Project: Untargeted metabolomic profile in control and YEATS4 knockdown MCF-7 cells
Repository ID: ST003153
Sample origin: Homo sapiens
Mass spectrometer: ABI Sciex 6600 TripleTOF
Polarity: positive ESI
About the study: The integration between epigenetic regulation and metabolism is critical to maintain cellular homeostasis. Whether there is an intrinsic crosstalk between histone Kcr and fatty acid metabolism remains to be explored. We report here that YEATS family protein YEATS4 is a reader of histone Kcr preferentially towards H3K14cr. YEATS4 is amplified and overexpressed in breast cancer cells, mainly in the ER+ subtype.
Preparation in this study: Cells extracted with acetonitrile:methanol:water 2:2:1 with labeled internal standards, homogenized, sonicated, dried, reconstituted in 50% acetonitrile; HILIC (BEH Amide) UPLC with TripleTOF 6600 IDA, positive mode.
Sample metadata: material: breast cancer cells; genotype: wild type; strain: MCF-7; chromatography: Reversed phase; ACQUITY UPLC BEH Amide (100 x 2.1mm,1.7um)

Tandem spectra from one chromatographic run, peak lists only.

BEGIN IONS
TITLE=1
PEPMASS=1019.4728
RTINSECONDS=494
176.018 11
189.130 11
198.013 11
300.178 11
321.395 11
322.320 11
349.155 11
384.150 11
385.159 11
420.758 11
441.844 11
453.952 11
487.012 11
501.371 11
520.602 11
545.576 11
576.710 11
610.263 11
666.052 11
786.573 11
804.106 11
827.981 21
828.131 43
828.292 21
828.474 11
828.632 11
829.304 11
831.604 11
831.787 21
837.943 11
838.126 11
838.256 11
842.705 11
845.269 11
865.781 21
1019.467 100
END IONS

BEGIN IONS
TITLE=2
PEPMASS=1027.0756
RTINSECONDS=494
52.012 2
173.173 2
174.794 2
177.006 2
232.060 2
233.946 2
364.691 5
367.073 2
367.219 2
388.434 2
466.475 2
478.201 2
582.123 2
591.690 2
600.477 2
702.670 2
721.473 2
808.045 2
819.555 2
827.953 2
828.139 2
828.309 5
828.442 2
870.941 2
873.211 5
875.667 2
885.497 2
887.936 2
984.057 5
988.201 5
1007.325 5
1018.538 5
1019.476 5
1019.700 5
1023.923 5
1027.082 100
END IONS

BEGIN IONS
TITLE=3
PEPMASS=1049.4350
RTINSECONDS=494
163.065 11
184.076 5
184.839 5
190.141 5
191.095 5
204.096 22
222.105 61
325.124 22
366.156 11
384.166 27
487.195 11
512.009 5
528.220 11
543.179 5
546.223 46
565.887 5
649.232 11
666.611 11
690.272 11
708.303 16
749.208 11
757.715 5
811.328 11
852.324 34
852.595 5
870.348 63
968.683 5
1002.927 11
1014.389 55
1026.839 11
1027.069 22
1027.326 41
1027.596 16
1029.205 11
1032.417 100
1044.796 11
END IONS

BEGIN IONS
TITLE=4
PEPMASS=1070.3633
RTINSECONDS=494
180.082 12
184.081 12
204.092 6
205.158 6
206.832 6
211.043 6
214.246 6
236.984 6
263.751 6
275.874 12
276.292 6
278.870 6
284.254 6
295.835 6
305.116 6
317.236 6
317.739 6
324.177 6
325.114 6
326.916 6
850.515 12
909.278 12
972.159 6
978.743 6
990.075 6
992.309 6
994.099 6
995.087 6
998.815 6
1000.156 6
1001.192 6
1001.303 6
1002.353 6
1019.418 12
1032.417 23
1070.357 100
END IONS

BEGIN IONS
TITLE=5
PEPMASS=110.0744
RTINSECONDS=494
42.038 15
45.953 13
49.062 13
53.948 13
56.050 100
62.024 13
63.898 13
64.007 13
66.036 61
69.045 15
72.100 13
72.924 13
73.061 13
74.075 13
81.048 30
82.058 30
83.065 61
89.110 13
91.951 13
92.902 13
93.045 61
110.078 15
END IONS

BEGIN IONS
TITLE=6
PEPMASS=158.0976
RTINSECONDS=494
44.051 2
55.055 6
56.051 6
57.035 2
67.060 2
68.050 2
70.068 16
71.951 2
72.082 15
82.055 2
83.063 5
84.082 100
85.069 2
93.049 2
96.997 2
98.097 2
98.975 6
110.075 6
111.078 2
112.088 5
158.096 2
END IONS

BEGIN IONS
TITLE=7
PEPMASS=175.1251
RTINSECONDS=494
60.057 9
70.067 100
116.073 3
130.103 2
END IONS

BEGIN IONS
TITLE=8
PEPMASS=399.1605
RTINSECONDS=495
56.050 4
60.059 3
70.067 36
74.063 2
84.047 3
97.030 44
102.059 31
136.066 72
145.035 6
163.045 3
250.103 100
298.111 9
END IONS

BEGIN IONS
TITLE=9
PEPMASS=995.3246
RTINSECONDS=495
97.028 7
102.058 5
129.104 5
136.067 12
147.112 2
173.107 2
174.127 2
176.007 2
178.792 2
184.078 5
185.103 5
199.177 2
216.840 2
223.036 2
232.056 2
250.103 25
270.321 5
298.114 7
308.101 2
322.020 2
359.189 2
364.104 2
366.121 2
429.244 2
444.225 2
458.211 2
527.274 2
542.452 2
671.514 5
678.042 2
700.262 2
761.875 2
782.569 2
948.567 5
976.128 5
995.313 100
END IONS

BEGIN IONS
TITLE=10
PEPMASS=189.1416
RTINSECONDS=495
41.042 2
43.030 3
55.056 3
56.049 2
57.047 3
60.056 4
67.059 3
69.074 3
70.068 41
71.055 2
72.083 2
74.075 4
82.064 2
84.083 100
85.068 13
86.101 4
97.076 2
106.908 5
109.083 2
115.094 2
116.077 4
126.106 3
130.090 9
144.117 21
END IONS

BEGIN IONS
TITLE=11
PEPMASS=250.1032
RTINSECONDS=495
57.036 20
58.997 20
67.059 20
69.039 20
70.070 40
71.050 20
72.081 40
73.023 20
76.024 20
77.094 20
84.082 60
88.040 20
93.062 20
97.037 100
101.070 20
112.044 20
114.077 20
117.076 20
122.098 20
125.008 20
130.056 20
131.065 20
136.070 40
138.127 20
140.023 40
144.117 40
157.821 20
158.036 20
168.107 20
170.079 20
179.052 20
186.026 40
189.022 20
194.136 20
205.071 40
250.101 80
END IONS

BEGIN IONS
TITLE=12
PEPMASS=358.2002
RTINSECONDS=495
86.100 5
98.989 4
125.005 2
127.040 2
175.124 8
184.079 100
END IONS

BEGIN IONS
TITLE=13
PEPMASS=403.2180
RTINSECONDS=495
85.076 13
110.075 13
139.011 7
150.876 7
156.148 7
157.096 7
158.026 7
166.036 7
175.121 7
182.846 7
184.076 82
185.095 7
186.076 7
187.108 20
208.052 13
217.789 7
223.756 7
226.056 7
227.092 7
229.149 13
236.126 7
238.885 7
258.200 100
286.147 20
287.013 13
288.148 20
290.172 13
298.172 13
305.035 13
313.231 20
332.146 75
349.191 13
357.226 13
359.229 26
385.211 13
403.221 39
END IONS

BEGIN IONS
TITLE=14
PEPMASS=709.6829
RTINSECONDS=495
60.046 17
70.066 8
84.082 11
86.098 4
101.076 5
102.056 12
106.051 100
129.108 10
187.079 4
217.090 15
226.128 3
514.282 3
619.344 4
635.151 6
635.345 13
635.558 11
638.761 14
652.577 6
655.575 51
655.777 82
655.971 63
656.180 28
657.768 6
657.977 12
658.168 7
661.179 13
661.374 26
661.576 16
661.786 9
694.813 10
694.954 7
707.107 5
707.249 11
707.394 33
707.529 12
707.678 12
END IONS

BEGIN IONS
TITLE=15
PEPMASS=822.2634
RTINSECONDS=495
120.089 4
184.079 4
187.076 4
209.832 4
292.114 4
386.191 4
635.356 4
655.582 7
655.769 11
655.982 7
656.173 4
657.977 4
658.183 4
661.179 7
661.374 4
661.580 4
694.950 4
707.540 7
709.669 4
710.118 4
712.056 4
714.544 4
745.416 4
745.670 4
753.372 4
778.431 4
778.921 4
785.938 4
786.111 4
786.265 4
788.943 4
807.605 7
810.451 7
810.623 9
810.791 9
822.268 100
END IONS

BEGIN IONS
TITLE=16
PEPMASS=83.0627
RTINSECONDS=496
41.931 29
42.038 100
42.969 29
44.932 29
47.978 29
51.014 29
51.956 29
54.007 29
55.964 29
63.022 29
64.903 29
66.087 29
68.043 29
68.917 29
76.015 29
78.978 29
83.063 33
END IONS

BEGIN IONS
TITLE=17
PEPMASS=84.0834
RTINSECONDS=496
40.024 5
41.040 17
41.924 5
42.035 38
43.018 17
44.001 6
46.927 5
49.037 5
53.081 5
54.036 12
55.056 17
56.051 100
57.890 5
58.012 5
60.896 5
61.947 5
65.039 17
67.056 6
68.047 12
69.058 12
75.096 5
82.064 5
84.083 23
END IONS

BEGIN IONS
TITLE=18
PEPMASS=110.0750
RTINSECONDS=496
41.027 5
42.029 5
43.041 5
44.927 5
46.076 5
47.956 5
49.991 5
52.945 5
54.037 12
55.042 12
56.050 100
57.045 6
58.034 5
58.929 5
59.078 5
66.035 18
68.935 5
69.044 5
69.929 5
71.088 5
71.908 5
72.106 5
73.059 6
77.044 5
80.883 5
81.048 39
82.055 24
83.063 50
84.084 6
85.880 5
86.014 5
87.930 5
92.051 5
93.046 30
94.956 6
110.077 12
END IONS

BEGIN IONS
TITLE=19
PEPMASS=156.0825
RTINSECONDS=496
56.050 9
68.052 5
81.046 9
82.055 22
83.063 70
84.083 11
93.047 41
95.061 13
110.074 100
END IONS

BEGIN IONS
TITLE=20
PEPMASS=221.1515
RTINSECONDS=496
42.025 3
44.049 3
55.055 3
56.049 7
59.050 3
60.082 10
62.983 3
66.036 7
68.046 3
70.070 3
72.082 7
81.048 10
82.055 14
83.064 39
84.085 3
87.052 3
88.025 7
93.046 38
95.064 7
102.972 3
106.038 3
110.074 100
130.058 3
132.049 7
143.059 3
147.057 7
148.119 3
149.986 3
154.060 3
158.059 3
163.093 3
187.094 3
188.091 3
189.097 17
203.153 3
204.118 14
END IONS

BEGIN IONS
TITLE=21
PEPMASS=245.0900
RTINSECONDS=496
56.965 50
68.060 50
70.065 50
83.978 50
84.084 50
87.038 50
96.082 50
102.002 50
102.972 100
109.012 50
111.024 50
112.046 50
114.042 100
135.018 50
137.041 50
138.054 50
139.055 50
142.036 100
159.811 43
166.817 43
167.075 43
168.079 43
171.115 43
171.914 43
173.873 43
175.014 50
178.878 43
181.137 43
182.027 50
182.880 43
183.064 43
184.094 50
185.060 100
185.213 43
186.035 43
193.068 43
END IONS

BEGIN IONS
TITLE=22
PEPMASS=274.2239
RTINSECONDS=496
46.067 50
84.082 100
95.063 50
99.057 50
100.078 50
101.062 50
102.062 50
112.113 100
114.099 50
144.105 100
151.053 50
158.961 50
172.209 43
175.122 43
175.982 43
177.959 43
180.984 50
181.917 43
184.041 43
185.135 43
187.976 43
190.041 43
194.096 43
196.122 43
196.908 50
199.072 43
200.132 100
201.047 43
201.169 50
203.039 50
207.969 43
211.102 43
216.750 50
238.941 50
239.953 50
257.204 50
END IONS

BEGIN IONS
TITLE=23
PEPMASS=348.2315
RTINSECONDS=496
97.034 6
98.987 5
119.039 3
136.067 100
END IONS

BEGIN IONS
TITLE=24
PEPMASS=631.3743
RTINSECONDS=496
70.071 28
71.074 14
84.044 14
85.052 14
85.996 14
86.099 28
106.054 28
114.102 14
129.104 28
130.091 14
136.064 100
141.106 28
147.113 28
157.108 14
169.136 28
185.093 28
189.095 14
197.135 28
224.107 28
302.116 14
314.144 14
355.180 14
381.229 14
401.709 12
433.396 14
452.272 14
494.304 14
527.289 14
533.932 14
538.944 14
540.306 14
571.284 14
586.364 14
596.834 28
610.327 14
631.368 14
END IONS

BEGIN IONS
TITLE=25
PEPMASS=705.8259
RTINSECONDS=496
57.013 50
60.037 50
70.070 50
72.079 50
86.097 50
108.058 50
114.052 50
118.083 50
129.107 50
169.117 50
185.099 50
187.081 100
258.918 50
339.179 50
379.177 50
422.171 50
509.946 50
539.414 43
543.315 43
544.784 43
544.974 43
545.299 43
546.264 43
546.369 43
550.315 43
553.167 43
569.291 50
584.977 50
592.324 50
606.701 50
622.490 50
638.032 50
650.717 50
657.385 50
669.984 50
691.112 50
END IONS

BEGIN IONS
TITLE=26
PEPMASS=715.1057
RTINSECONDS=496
51.916 33
58.942 33
70.068 33
129.109 67
185.047 33
215.125 33
240.107 33
385.991 33
395.184 33
497.942 33
547.026 29
566.939 33
605.113 33
611.022 33
614.372 67
627.317 33
638.745 33
650.126 33
658.376 33
659.834 33
661.177 33
661.640 33
663.514 33
668.966 33
681.132 33
681.675 33
687.382 33
690.015 33
691.116 33
703.909 33
705.734 33
705.962 100
706.122 67
706.272 33
706.399 67
712.669 33
END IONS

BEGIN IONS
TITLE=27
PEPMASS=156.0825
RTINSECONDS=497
56.051 10
66.037 3
68.051 6
81.049 11
82.055 28
83.064 81
93.047 45
95.063 9
110.077 100
END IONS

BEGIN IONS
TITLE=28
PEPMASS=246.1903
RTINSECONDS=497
56.054 7
58.067 4
66.035 4
81.048 19
82.054 15
83.062 51
84.083 7
86.057 4
93.047 39
95.063 15
110.074 100
111.050 4
117.089 4
121.032 4
151.173 4
161.836 3
163.163 3
165.214 3
165.940 3
166.942 3
168.023 3
169.059 3
169.165 3
170.131 3
170.926 4
173.110 4
175.124 4
175.817 3
178.888 3
179.146 4
180.960 3
182.111 3
185.041 3
185.168 7
200.106 4
202.031 4
END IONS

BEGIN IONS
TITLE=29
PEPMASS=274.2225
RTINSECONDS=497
56.046 33
58.068 33
70.065 67
72.070 33
84.087 67
86.034 33
95.067 33
99.056 67
102.057 67
111.051 33
112.117 67
114.095 33
123.033 33
126.091 33
128.107 33
129.111 33
130.035 33
144.105 67
147.090 33
162.975 33
165.070 33
170.010 33
175.126 33
178.988 33
183.965 29
190.088 29
190.947 29
194.877 29
199.078 33
200.140 100
209.162 67
216.895 33
217.164 33
220.927 67
257.193 67
271.111 33
END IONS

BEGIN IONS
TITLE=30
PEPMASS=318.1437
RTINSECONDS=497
81.040 50
86.979 50
95.056 50
110.074 100
129.101 50
136.936 50
138.073 50
147.090 50
173.016 50
178.958 50
190.092 50
192.980 43
194.102 43
196.964 43
197.931 43
199.107 43
202.099 43
203.153 43
203.773 43
204.030 43
209.055 43
209.785 43
210.763 43
211.006 43
212.212 43
219.151 43
219.946 43
220.124 43
222.952 43
223.783 43
225.224 50
229.011 43
238.121 100
255.748 50
256.137 50
274.179 50
END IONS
